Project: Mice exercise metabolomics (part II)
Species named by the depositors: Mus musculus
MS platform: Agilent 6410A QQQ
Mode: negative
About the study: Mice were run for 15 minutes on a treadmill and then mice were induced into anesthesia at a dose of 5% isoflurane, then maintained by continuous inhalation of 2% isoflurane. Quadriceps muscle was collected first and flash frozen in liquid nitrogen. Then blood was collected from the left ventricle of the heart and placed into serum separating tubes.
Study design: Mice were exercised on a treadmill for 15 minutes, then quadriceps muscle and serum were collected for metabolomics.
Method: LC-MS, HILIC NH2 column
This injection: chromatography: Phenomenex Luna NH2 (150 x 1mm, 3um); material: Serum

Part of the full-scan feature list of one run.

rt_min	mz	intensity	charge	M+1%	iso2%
8.88	556.913	2.1e3	-	-	-
8.88	540.764	1.9e3	-	-	-
8.88	264.897	1.6e3	-	-	-
8.89	398.891	5.6e3	-	-	-
8.89	256.933	5.6e3	-	-	-
8.89	396.894	5.3e3	-	-	-
8.89	1010.027	3.3e3	-	-	-
8.89	212.838	2.3e3	-	-	-
8.89	252.832	2.2e3	-	-	-
8.89	512.811	2.0e3	-	-	-
8.89	548.641	1.9e3	-	-	-
8.89	466.720	1.5e3	-	-	-
8.89	556.696	1.5e3	-	-	-
8.89	618.773	1.5e3	-	-	-
8.89	366.886	1.3e3	-	-	-
8.89	342.841	1.3e3	-	-	-
8.91	560.592	4.7e3	-	-	-
8.91	558.594	3.5e3	-	-	-
8.91	250.834	3.0e3	-	-	-
8.91	516.805	2.5e3	-	-	-
8.91	736.467	2.1e3	-	-	-
8.91	592.911	1.8e3	-	-	-
8.91	308.927	1.7e3	-	-	-
8.91	652.749	1.7e3	-	-	-
8.91	570.761	1.7e3	-	-	-
8.91	738.467	1.7e3	-	-	-
8.91	490.681	1.5e3	-	-	-
8.91	432.724	1.5e3	-	-	-
8.91	498.731	1.4e3	-	-	-
8.93	376.900	1.7e3	-	-	-
8.98	690.664	1.6e3	-	-	-
8.99	286.940	2.6e3	-	-	-
8.99	174.930	2.1e3	-	-	-
8.99	656.729	2.0e3	-	-	-
8.99	298.919	2.0e3	-	-	-
9.01	296.921	3.4e3	-	-	-
9.01	318.885	2.6e3	-	-	-
9.01	200.970	1.6e3	-	-	-
9.06	256.934	4.9e3	-	-	-
9.08	294.838	3.7e3	-	-	-
9.08	364.963	3.7e3	-	-	-
9.08	456.821	3.4e3	-	-	-
9.08	282.972	3.1e3	-	-	-
9.08	370.927	2.5e3	-	-	-
9.08	446.952	2.2e3	-	-	-
9.08	362.882	2.0e3	-	-	-
9.08	520.728	1.6e3	-	-	-
9.08	438.753	1.5e3	-	-	-
9.09	420.914	6.3e3	-	-	-
9.09	422.913	4.4e3	-	-	-
9.09	374.831	3.8e3	-	-	-
9.09	502.903	3.7e3	-	-	-
9.09	504.902	2.7e3	-	-	-
9.09	256.851	2.7e3	-	-	-
9.09	253.031	2.6e3	-	-	-
9.09	454.823	2.6e3	-	-	-
9.09	562.847	2.5e3	-	-	-
9.09	572.716	2.2e3	-	-	-
9.09	404.836	2.1e3	-	-	-
9.09	560.762	1.8e3	-	-	-
9.09	172.042	1.8e3	-	-	-
9.09	304.936	1.6e3	-	-	-
9.09	526.861	1.3e3	-	-	-
9.11	480.861	3.8e3	-	-	-
9.11	198.982	3.6e3	-	-	-
9.11	965.874	2.9e3	-	-	-
9.11	255.234	2.7e3	-	-	-
9.11	630.663	2.4e3	-	-	-
9.11	466.688	2.1e3	-	-	-
9.11	880.267	2.0e3	-	-	-
9.11	656.688	2.0e3	-	-	-
9.11	148.000	1.9e3	-	-	-
9.11	538.723	1.8e3	-	-	-
9.11	788.381	1.8e3	-	-	-
9.11	432.699	1.7e3	-	-	-
9.11	486.825	1.6e3	-	-	-
9.11	504.814	1.6e3	-	-	-
9.11	588.565	1.5e3	-	-	-
9.11	590.550	1.4e3	-	-	-
9.11	198.900	1.4e3	-	-	-
9.11	962.221	1.4e3	-	-	-
9.11	470.684	1.3e3	-	-	-
9.13	290.844	6.1e3	-	-	-
9.13	514.769	3.3e3	-	-	-
9.13	272.878	2.9e3	-	-	-
9.13	181.019	2.8e3	-	-	-
9.13	526.942	2.6e3	-	-	-
9.13	784.388	2.4e3	-	-	-
9.13	610.530	2.3e3	-	-	-
9.13	606.623	2.2e3	-	-	-
9.13	402.952	2.2e3	-	-	-
9.13	428.877	2.2e3	-	-	-
9.13	574.709	2.1e3	-	-	-
9.13	430.783	2.0e3	-	-	-
9.13	612.591	1.9e3	-	-	-
9.13	386.922	1.7e3	-	-	-
9.13	402.841	1.7e3	-	-	-
9.13	526.636	1.6e3	-	-	-
9.13	280.891	1.6e3	-	-	-
9.13	1048.118	1.5e3	-	-	-
9.13	634.571	1.5e3	-	-	-
9.13	480.775	1.5e3	-	-	-
9.13	168.975	1.5e3	-	-	-
9.13	540.718	1.4e3	-	-	-
9.13	666.567	1.4e3	-	-	-
9.13	444.871	1.3e3	-	-	-
9.13	568.816	1.3e3	-	-	-
9.14	538.808	3.3e3	-	-	-
9.14	346.887	3.3e3	-	-	-
9.14	372.834	2.9e3	-	-	-
9.14	764.371	2.8e3	-	-	-
9.14	258.849	2.4e3	-	-	-
9.14	516.767	2.0e3	-	-	-
9.14	380.798	1.9e3	-	-	-
9.14	488.733	1.8e3	-	-	-
9.14	604.533	1.8e3	-	-	-
9.14	1002.153	1.7e3	-	-	-
9.14	452.917	1.7e3	-	-	-
9.14	604.627	1.7e3	-	-	-
9.14	678.741	1.7e3	-	-	-
9.14	574.631	1.7e3	-	-	-
9.14	514.686	1.5e3	-	-	-
9.14	818.364	1.5e3	-	-	-
9.14	1008.166	1.4e3	-	-	-
9.14	482.854	1.4e3	-	-	-
9.14	508.871	1.3e3	-	-	-
9.16	548.593	2.9e3	-	-	-
9.16	350.792	2.6e3	-	-	-
9.16	606.539	2.2e3	-	-	-
9.16	540.803	1.9e3	-	-	-
9.16	468.686	1.9e3	-	-	-
9.16	572.634	1.9e3	-	-	-
9.16	376.827	1.9e3	-	-	-
9.16	354.871	1.8e3	-	-	-
9.16	586.576	1.7e3	-	-	-
9.16	1054.112	1.6e3	-	-	-
9.16	944.216	1.5e3	-	-	-
9.16	902.265	1.5e3	-	-	-
9.16	530.631	1.4e3	-	-	-
9.18	232.893	2.9e3	-	-	-
9.18	274.877	2.8e3	-	-	-
9.18	776.371	2.7e3	-	-	-
9.18	318.878	2.7e3	-	-	-
9.18	556.640	2.3e3	-	-	-
9.18	175.053	2.3e3	-	-	-
9.18	458.814	2.1e3	-	-	-
9.18	782.402	2.1e3	-	-	-
9.18	552.589	2.0e3	-	-	-
9.18	786.401	1.9e3	-	-	-
9.18	664.488	1.9e3	-	-	-
9.18	314.801	1.8e3	-	-	-
9.18	670.510	1.5e3	-	-	-
9.18	542.788	1.5e3	-	-	-
9.18	228.990	1.5e3	-	-	-
9.18	356.867	1.4e3	-	-	-
9.18	602.725	1.3e3	-	-	-
9.19	398.872	4.6e3	-	-	-
9.19	969.176	3.4e3	-	-	-
9.19	478.864	3.3e3	-	-	-
9.19	550.592	2.9e3	-	-	-
9.19	316.799	2.4e3	-	-	-
9.19	608.619	2.3e3	-	-	-
9.19	162.006	2.2e3	-	-	-
9.19	484.631	2.1e3	-	-	-
9.19	548.673	2.1e3	-	-	-
9.19	620.712	1.7e3	-	-	-
9.19	1012.166	1.5e3	-	-	-
9.19	618.797	1.5e3	-	-	-
9.19	526.628	1.5e3	-	-	-
9.19	844.343	1.5e3	-	-	-
9.19	524.638	1.4e3	-	-	-
9.21	708.426	1.9e3	-	-	-
9.21	879.268	1.8e3	-	-	-
9.21	904.267	1.3e3	-	-	-
9.23	608.536	2.7e3	-	-	-
9.23	492.644	2.1e3	-	-	-
9.23	466.691	2.0e3	-	-	-
9.23	550.669	2.0e3	-	-	-
9.23	472.762	1.4e3	-	-	-
9.24	542.581	2.8e3	-	-	-
9.24	774.375	2.3e3	-	-	-
9.24	546.587	2.2e3	-	-	-
9.24	378.804	1.9e3	-	-	-
9.24	434.774	1.6e3	-	-	-
9.24	995.160	1.4e3	-	-	-
9.24	578.666	1.3e3	-	-	-
9.26	805.892	2.7e3	-	-	-
9.26	788.367	2.4e3	-	-	-
9.26	780.388	2.1e3	-	-	-
9.26	1008.146	1.9e3	-	-	-
9.26	1010.145	1.9e3	-	-	-
9.26	342.830	1.4e3	-	-	-
9.28	352.788	1.7e3	-	-	-
9.28	724.437	1.5e3	-	-	-
9.28	878.267	1.4e3	-	-	-
9.28	730.436	1.4e3	-	-	-
9.29	778.371	2.5e3	-	-	-
9.29	1106.049	2.0e3	-	-	-
9.29	820.334	1.7e3	-	-	-
9.29	1108.062	1.5e3	-	-	-
9.29	410.740	1.5e3	-	-	-
9.31	252.833	2.5e3	-	-	-
9.31	600.530	2.3e3	-	-	-
9.31	602.526	2.0e3	-	-	-
9.31	616.578	1.9e3	-	-	-
9.31	1082.092	1.9e3	-	-	-
9.31	582.589	1.7e3	-	-	-
9.31	1141.019	1.6e3	-	-	-
9.31	1106.062	1.6e3	-	-	-
9.31	1145.339	1.5e3	-	-	-
9.31	494.701	1.5e3	-	-	-
9.33	964.193	2.2e3	-	-	-
9.33	540.585	2.1e3	-	-	-
9.33	544.577	1.9e3	-	-	-
9.33	438.748	1.7e3	-	-	-
9.33	308.787	1.4e3	-	-	-
9.34	1172.989	3.0e3	-	-	-
9.34	675.446	2.4e3	-	-	-
9.34	426.682	2.0e3	-	-	-
9.34	598.537	1.7e3	-	-	-
9.34	772.382	1.5e3	-	-	-
9.34	1012.148	1.4e3	-	-	-
9.36	322.847	4.5e3	-	-	-
9.36	1174.980	3.1e3	-	-	-
9.36	554.645	1.8e3	-	-	-
9.36	1108.046	1.6e3	-	-	-
9.36	1140.024	1.5e3	-	-	-
9.36	550.670	1.5e3	-	-	-
9.36	288.976	1.4e3	-	-	-
9.36	275.009	1.3e3	-	-	-
9.36	288.937	1.3e3	-	-	-
9.38	248.839	3.5e3	-	-	-
9.38	1061.085	2.7e3	-	-	-
9.38	272.876	2.4e3	-	-	-
9.38	1177.979	2.2e3	-	-	-
9.38	848.298	2.1e3	-	-	-
9.38	762.377	2.0e3	-	-	-
9.38	538.812	1.8e3	-	-	-
9.38	496.700	1.7e3	-	-	-
9.38	1066.084	1.5e3	-	-	-
9.38	440.738	1.5e3	-	-	-
9.38	1124.033	1.5e3	-	-	-
9.38	492.643	1.5e3	-	-	-
9.38	945.185	1.4e3	-	-	-
9.39	250.836	4.7e3	-	-	-
9.39	1068.082	2.1e3	-	-	-
9.39	726.427	1.4e3	-	-	-
9.41	1171.988	2.1e3	-	-	-
9.41	614.585	1.8e3	-	-	-
9.41	1082.072	1.7e3	-	-	-
9.41	660.476	1.7e3	-	-	-
9.41	1105.380	1.5e3	-	-	-
9.41	284.878	1.5e3	-	-	-
9.41	704.432	1.4e3	-	-	-
9.41	1009.468	1.3e3	-	-	-
9.43	939.200	3.8e3	-	-	-
9.43	482.636	2.2e3	-	-	-
9.43	424.686	1.9e3	-	-	-
9.43	975.163	1.5e3	-	-	-
9.44	1172.982	2.9e3	1	114	-
9.44	672.452	1.6e3	-	-	-
9.44	1127.357	1.6e3	-	-	-
9.44	906.238	1.6e3	-	-	-
9.46	1115.037	4.2e3	-	-	-
9.46	498.688	1.9e3	-	-	-
9.46	1062.084	1.9e3	-	-	-
9.46	1112.045	1.8e3	-	-	-
9.46	1083.071	1.8e3	-	-	-
9.48	1057.090	4.7e3	-	-	-
9.48	973.166	3.5e3	-	-	-
9.48	709.406	2.1e3	-	-	-
9.48	1085.396	1.5e3	-	-	-
9.48	668.483	1.4e3	-	-	-
9.49	1089.058	5.0e3	-	-	-
9.49	1117.033	4.8e3	-	-	-
9.49	938.204	2.6e3	-	-	-
9.49	1146.669	1.5e3	-	-	-
9.51	913.221	5.6e3	-	-	-
9.51	908.230	4.4e3	-	-	-
9.51	324.840	2.3e3	-	-	-
9.51	1054.096	2.2e3	-	-	-
9.51	214.026	1.7e3	-	-	-
9.51	1126.032	1.7e3	-	-	-
9.51	402.838	1.5e3	-	-	-
9.51	286.875	1.3e3	-	-	-
9.53	911.225	6.6e3	-	-	-
9.53	966.181	4.8e3	1	69	-
9.53	788.350	2.3e3	-	-	-
9.53	382.791	1.8e3	-	-	-
9.53	202.058	1.8e3	-	-	-
9.53	288.980	1.7e3	-	-	-
9.53	1170.988	1.4e3	-	-	-
9.53	1089.389	1.3e3	-	-	-
9.54	1147.005	5.0e3	1	102	-
9.54	763.360	4.7e3	-	-	-
9.54	851.280	4.5e3	-	-	-
9.54	212.027	4.2e3	-	-	-
9.54	787.379	3.4e3	-	-	-
9.54	1176.976	2.7e3	-	-	-
9.54	1120.031	2.2e3	1	71	59
9.54	1106.710	1.9e3	-	-	-
9.54	1067.413	1.9e3	-	-	-
9.54	652.464	1.7e3	-	-	-
9.56	1002.139	3.6e3	-	-	-
9.56	1142.015	3.3e3	-	-	-
9.56	1055.095	3.3e3	-	-	-
9.56	943.192	3.2e3	-	-	-
9.56	1113.042	2.5e3	-	-	-
9.56	733.390	2.5e3	-	-	-
9.56	1092.055	2.2e3	-	-	-
9.56	262.900	1.9e3	-	-	-
9.56	784.415	1.5e3	-	-	-
9.58	881.253	6.0e3	-	-	-
9.58	855.272	5.0e3	-	-	-
9.58	1059.086	4.6e3	1	82	-
9.58	1056.092	4.2e3	-	-	-
9.58	1173.984	3.2e3	-	-	-
9.58	996.149	2.9e3	-	-	-
9.58	1087.391	2.1e3	-	-	-
9.58	1126.690	1.4e3	-	-	-
9.58	1069.410	1.3e3	-	-	-
9.59	764.358	6.1e3	-	-	-
9.59	884.248	5.6e3	-	-	-
9.59	826.301	4.7e3	1	77	43
9.59	1031.112	4.0e3	-	-	-
9.59	1118.032	3.9e3	1	76	-
9.59	1175.980	2.9e3	-	-	-
9.59	799.325	2.2e3	-	-	-
9.59	248.974	2.0e3	-	-	-
9.59	820.313	1.8e3	-	-	-
9.59	1125.360	1.6e3	-	-	-
9.59	1124.693	1.4e3	-	-	-
9.59	1104.714	1.4e3	-	-	-
9.61	999.143	6.0e3	-	-	-
9.61	789.375	4.4e3	-	-	-
9.61	1024.125	3.8e3	1	58	-
9.61	590.516	3.6e3	-	-	-
9.61	193.013	2.6e3	-	-	-
9.61	785.381	2.0e3	-	-	-
9.61	945.191	1.6e3	-	-	-
9.61	849.287	1.6e3	-	-	-
9.61	937.204	1.6e3	-	-	-
9.61	1022.129	1.4e3	-	-	-
9.63	1032.111	6.1e3	-	-	-
9.63	1149.004	2.7e3	1	94	49
9.63	1066.747	1.8e3	-	-	-
9.63	1068.743	1.5e3	-	-	-
9.63	228.926	1.5e3	-	-	-
9.63	1144.670	1.4e3	-	-	-
9.64	850.284	6.1e3	-	-	-
9.64	1145.008	5.4e3	-	-	-
9.64	998.146	5.3e3	-	-	-
9.64	1058.089	5.1e3	-	-	-
9.64	821.308	3.6e3	-	-	-
9.64	1114.038	3.6e3	-	-	-
9.64	857.271	2.4e3	-	-	-
9.64	1086.727	1.8e3	-	-	-
9.64	965.698	1.6e3	-	-	-
9.64	269.979	1.5e3	-	-	-
9.66	1000.142	5.7e3	-	-	-
9.66	974.164	5.1e3	-	-	-
9.66	941.197	4.9e3	1	88	-
9.66	1143.013	3.6e3	-	-	-
9.66	762.362	2.5e3	-	-	-
9.66	769.350	2.5e3	1	64	-
9.66	967.694	2.1e3	1	88	-
9.66	1121.028	1.4e3	-	-	-
9.66	593.508	1.3e3	-	-	-
9.66	226.969	1.3e3	-	-	-
9.66	258.994	1.3e3	-	-	-
9.68	971.168	6.1e3	-	-	-
9.68	1029.115	5.5e3	-	-	-
9.68	1084.067	4.7e3	1	88	-
9.68	940.199	4.7e3	-	-	-
9.68	997.147	4.1e3	-	-	-
9.68	944.193	2.3e3	-	-	-
9.68	1003.137	2.3e3	1	70	-
9.68	1107.374	1.9e3	-	-	-
9.68	1033.110	1.9e3	-	-	-
9.68	1088.721	1.6e3	-	-	-
9.69	880.255	4.4e3	-	-	-
9.69	918.217	1.4e3	-	-	-
9.69	965.201	1.4e3	-	-	-
9.71	735.385	5.7e3	-	-	-
9.71	767.353	5.4e3	-	-	-
9.71	885.247	3.9e3	-	-	-
9.71	909.229	3.7e3	-	-	-
9.71	588.525	2.4e3	-	-	-
9.71	204.949	2.2e3	-	-	-
9.71	645.468	2.1e3	-	-	-
9.71	969.691	1.8e3	-	-	-
9.71	262.900	1.6e3	-	-	-
9.73	822.308	5.2e3	-	-	-
9.73	270.973	3.4e3	-	-	-
9.73	708.408	2.9e3	-	-	-
9.73	247.042	2.7e3	-	-	-
9.74	737.381	6.3e3	-	-	-
9.74	1116.035	4.8e3	-	-	-
9.74	791.364	4.6e3	-	-	-
9.74	707.409	3.4e3	-	-	-
